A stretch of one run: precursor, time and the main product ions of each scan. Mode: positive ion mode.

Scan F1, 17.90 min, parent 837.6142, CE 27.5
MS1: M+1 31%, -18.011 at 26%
57.0702	2
71.0855	2
81.0698	3
86.0962	5
95.0853	3
184.0730	100
185.0765	20
186.0773	9
653.5485	9

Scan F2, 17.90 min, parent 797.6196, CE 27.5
86.0963	4
184.0731	100
185.0766	15
186.0775	6

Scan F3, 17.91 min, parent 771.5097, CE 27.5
86.0963	4
184.0730	100
185.0765	14
186.0773	7

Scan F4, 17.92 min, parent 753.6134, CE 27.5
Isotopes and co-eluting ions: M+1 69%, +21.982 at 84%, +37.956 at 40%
86.0963	3
184.0730	100

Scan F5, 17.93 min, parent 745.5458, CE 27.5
67.0545	2
81.0698	3
86.0963	4
95.0854	3
184.0730	100
185.0765	25
186.0773	14
602.5208	3
603.5255	4
604.5273	12

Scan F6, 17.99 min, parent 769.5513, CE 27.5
86.0963	4
184.0731	100
185.0766	11

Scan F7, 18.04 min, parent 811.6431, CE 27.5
86.0962	4
184.0730	100
185.0765	12

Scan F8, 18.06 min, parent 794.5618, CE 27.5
86.0963	4
184.0729	100

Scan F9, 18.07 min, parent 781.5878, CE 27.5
86.0962	4
184.0729	100
185.0764	8
592.5372	7

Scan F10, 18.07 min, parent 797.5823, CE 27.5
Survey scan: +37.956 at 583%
86.0963	4
184.0730	100
185.0765	14
186.0773	5

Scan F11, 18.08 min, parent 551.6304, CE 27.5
57.0702	2
71.0855	2
81.0697	1
83.0853	1
85.1010	1
95.0852	1
109.1007	2
551.6306	100

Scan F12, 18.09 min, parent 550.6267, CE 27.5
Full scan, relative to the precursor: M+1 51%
61.1771	2
61.1806	4
550.6273	100

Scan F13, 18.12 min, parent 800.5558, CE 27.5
67.0543	3
81.0698	3
86.0963	5
91.0541	2
93.0699	2
95.0854	3
107.0852	2
119.0854	2
131.0854	2
184.0730	100
185.0766	21
186.0773	7
385.2728	12
416.2911	4

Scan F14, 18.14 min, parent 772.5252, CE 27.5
86.0963	3
184.0730	100

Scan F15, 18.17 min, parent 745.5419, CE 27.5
86.0962	4
184.0729	100
185.0764	12

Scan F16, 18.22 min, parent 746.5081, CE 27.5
86.0963	4
120.9659	3
164.0080	4
184.0730	100
185.0766	20
186.0773	6
703.4667	2

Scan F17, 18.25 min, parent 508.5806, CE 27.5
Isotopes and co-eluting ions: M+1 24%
56.5056	2
56.5087	4
508.5806	100

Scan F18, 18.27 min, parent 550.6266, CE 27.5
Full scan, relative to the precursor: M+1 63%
61.1771	2
61.1807	4
550.6274	100

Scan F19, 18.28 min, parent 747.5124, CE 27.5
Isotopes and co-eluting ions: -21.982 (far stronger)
67.0543	3
79.0541	2
81.0698	4
86.0963	4
91.0540	2
93.0697	3
95.0854	4
107.0857	2
119.0851	2
120.9659	11
121.1011	2
145.9975	2
164.0079	13
184.0730	100
185.0766	24
186.0773	14
279.2674	4
364.2601	3
385.2728	9
464.2258	2
606.4911	6
704.4662	6

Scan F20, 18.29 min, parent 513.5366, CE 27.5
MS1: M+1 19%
259.3119	11
271.3117	100
289.3223	13

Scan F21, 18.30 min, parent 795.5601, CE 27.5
86.0963	4
184.0730	100
185.0765	17
186.0774	6
654.5444	3

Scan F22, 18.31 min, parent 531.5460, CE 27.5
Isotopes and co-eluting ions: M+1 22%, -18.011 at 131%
105.0003	2
259.3118	11
271.3116	100
289.3223	14

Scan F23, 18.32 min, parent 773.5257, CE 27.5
86.0962	4
164.0079	3
184.0730	100
185.0765	13
385.2726	3

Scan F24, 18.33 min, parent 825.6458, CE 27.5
60.0808	2
86.0963	4
102.1275	29
184.0730	100
185.0765	15
186.0771	5
361.2726	2

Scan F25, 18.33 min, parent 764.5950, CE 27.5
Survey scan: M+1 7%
86.0962	5
184.0730	100
185.0765	45
186.0774	43
187.0807	10

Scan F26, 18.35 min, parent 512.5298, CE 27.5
89.0594	3
242.2466	3
258.3057	12
259.3118	4
270.3054	100
271.3117	52
288.3160	15
289.3224	7

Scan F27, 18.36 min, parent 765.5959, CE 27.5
57.0702	2
67.0543	2
71.0854	2
81.0697	3
85.1011	2
86.0962	7
93.0697	2
95.0854	4
109.1012	2
184.0730	100
185.0765	44
186.0774	58
187.0807	17
188.0819	4
339.2884	2
624.5029	3
625.5176	9

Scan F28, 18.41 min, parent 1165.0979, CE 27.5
86.0964	11
92.0956	6
146.9814	10
184.0727	100
185.0761	11
407.9263	7
645.8198	7
748.2985	7
776.6136	7

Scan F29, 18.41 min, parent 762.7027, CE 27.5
86.0962	4
184.0730	100
185.0765	25
186.0773	10

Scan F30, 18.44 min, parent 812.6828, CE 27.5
86.0963	4
184.0730	100
185.0765	24
186.0772	9

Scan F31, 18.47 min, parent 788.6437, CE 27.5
86.0962	4
184.0729	100
185.0765	25
186.0773	10

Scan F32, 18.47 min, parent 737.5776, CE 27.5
86.0962	5
184.0729	100
185.0765	36
186.0773	27
187.0805	3

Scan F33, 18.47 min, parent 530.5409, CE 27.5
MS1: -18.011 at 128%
242.2467	3
258.3057	11
259.3117	5
270.3054	100
271.3116	41
288.3162	14
289.3220	6

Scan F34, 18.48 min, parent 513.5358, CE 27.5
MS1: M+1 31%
242.2477	2
259.3118	11
271.3117	100
289.3222	15

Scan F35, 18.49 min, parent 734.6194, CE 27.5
86.0962	3
184.0730	100

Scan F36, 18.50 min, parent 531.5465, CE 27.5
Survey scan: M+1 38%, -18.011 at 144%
259.3118	11
271.3117	100
289.3222	15

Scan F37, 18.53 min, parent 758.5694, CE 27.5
86.0962	4
184.0729	100
185.0764	9

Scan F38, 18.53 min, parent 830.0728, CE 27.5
57.0703	2
71.0855	2
81.0698	2
86.0964	18
104.1068	3
124.9995	3
136.9400	2
179.9819	17
184.0730	100
185.0775	4
367.1946	20
503.1856	3
506.3600	9
507.3572	2
526.3281	12
527.3342	3

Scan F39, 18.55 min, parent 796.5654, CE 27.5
57.0702	2
71.0855	2
81.0698	2
86.0963	4
95.0854	3
184.0730	100
185.0766	17
186.0775	6
653.5408	2
654.5436	2
655.5482	7

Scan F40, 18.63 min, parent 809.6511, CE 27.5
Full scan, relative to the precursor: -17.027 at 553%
86.0961	5
184.0727	100

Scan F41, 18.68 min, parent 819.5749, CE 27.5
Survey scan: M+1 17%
67.0543	2
81.0698	3
86.0963	5
95.0853	3
184.0730	100
185.0765	11
678.5523	7

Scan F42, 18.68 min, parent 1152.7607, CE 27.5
56.0641	48
62.9441	47
104.0444	53
119.8509	67
141.1870	63
532.6697	100

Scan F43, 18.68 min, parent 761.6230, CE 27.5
86.0963	3
184.0730	100
185.0765	14

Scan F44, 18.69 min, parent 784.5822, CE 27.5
86.0962	4
184.0731	100
185.0765	3

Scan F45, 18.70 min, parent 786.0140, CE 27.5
86.0963	4
184.0730	100

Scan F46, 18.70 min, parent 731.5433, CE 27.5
86.0963	4
184.0730	100
590.5215	4

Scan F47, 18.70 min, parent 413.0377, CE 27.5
86.0963	40
104.9642	5
117.0459	4
124.9997	4
141.9368	4
319.1935	37
320.1957	5
337.2039	100
338.2083	26

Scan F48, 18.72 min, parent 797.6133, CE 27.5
86.0963	8
146.9815	10
184.0731	100
185.0766	11
186.0774	4
625.5153	5
656.5546	2

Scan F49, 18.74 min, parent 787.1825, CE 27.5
86.0963	4
184.0730	100
185.0765	3

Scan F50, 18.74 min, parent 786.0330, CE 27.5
86.0963	4
184.0730	100

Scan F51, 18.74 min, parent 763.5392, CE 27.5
67.0543	2
86.0963	4
93.0698	2
184.0730	100
185.0765	30
186.0773	20
385.2726	4
386.2762	4

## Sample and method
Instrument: Thermo Q Exactive Orbitrap
This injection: method: positive mode; run type: pooled QC; genotype: CHCHD10 S55L Het; treatment: Control Diet; material: Heart; sample source: Heart
Project: Effect of high fat diet on heart lipidome in CHCHD10 mutant mice
Accession: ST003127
